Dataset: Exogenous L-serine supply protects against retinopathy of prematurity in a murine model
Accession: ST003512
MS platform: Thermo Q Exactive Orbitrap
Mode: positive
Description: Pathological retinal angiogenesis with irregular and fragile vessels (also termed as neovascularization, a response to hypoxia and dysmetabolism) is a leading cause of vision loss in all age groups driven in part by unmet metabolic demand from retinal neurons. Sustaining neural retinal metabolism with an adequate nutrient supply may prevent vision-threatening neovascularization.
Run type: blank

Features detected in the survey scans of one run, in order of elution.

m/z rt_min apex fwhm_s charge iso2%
376.2579 3.39 2.6e5 5 1 -
110.0714 3.39 1.9e5 5 - -
112.0870 3.39 1.8e5 5 - -
117.0910 3.39 1.7e5 7 - -
140.0815 3.39 1.6e5 7 - -
97.0763 3.39 1.5e5 5 - -
122.0712 3.39 1.4e5 7 - -
119.9936 3.39 1.4e5 5 - -
137.0819 3.39 1.1e5 5 - -
160.0244 3.39 1.0e5 5 - -
240.9945 3.39 9.4e4 5 - -
147.0102 3.39 9.3e4 8 - -
126.0660 3.39 8.5e4 5 - -
152.0814 3.39 7.2e4 7 - -
281.0257 3.39 7.0e4 5 - -
167.1061 3.39 6.9e4 16 - -
100.0508 3.39 6.6e4 5 - -
95.0607 3.39 5.9e4 7 - -
154.0970 3.39 5.8e4 5 - -
323.2051 3.39 5.8e4 5 - -
177.0540 3.39 5.4e4 5 - -
138.0659 3.39 5.4e4 7 - -
111.0917 3.43 4.6e5 12 1 -
144.9817 3.45 5.5e6 1103 1 47
235.9121 3.45 7.9e5 26 - -
103.9553 3.45 2.1e5 12 - -
266.1044 3.45 9.9e4 804 - -
130.9663 3.45 6.4e4 29 - -
115.0947 3.45 6.2e4 354 - -
105.9535 3.48 7.3e4 65 - -
281.0472 3.50 6.2e4 120 - -
130.0860 3.52 1.9e5 18 1 -
190.1067 3.52 1.9e5 28 - -
146.0807 3.52 8.0e4 83 - -
270.9408 3.59 4.7e5 12 1 38
396.9006 3.59 1.2e5 12 - -
167.9930 3.61 2.6e6 12 1 9
156.1378 3.63 4.0e5 16 1 -
398.8982 3.63 5.6e4 12 1 15
223.9489 3.65 5.1e5 16 1 40
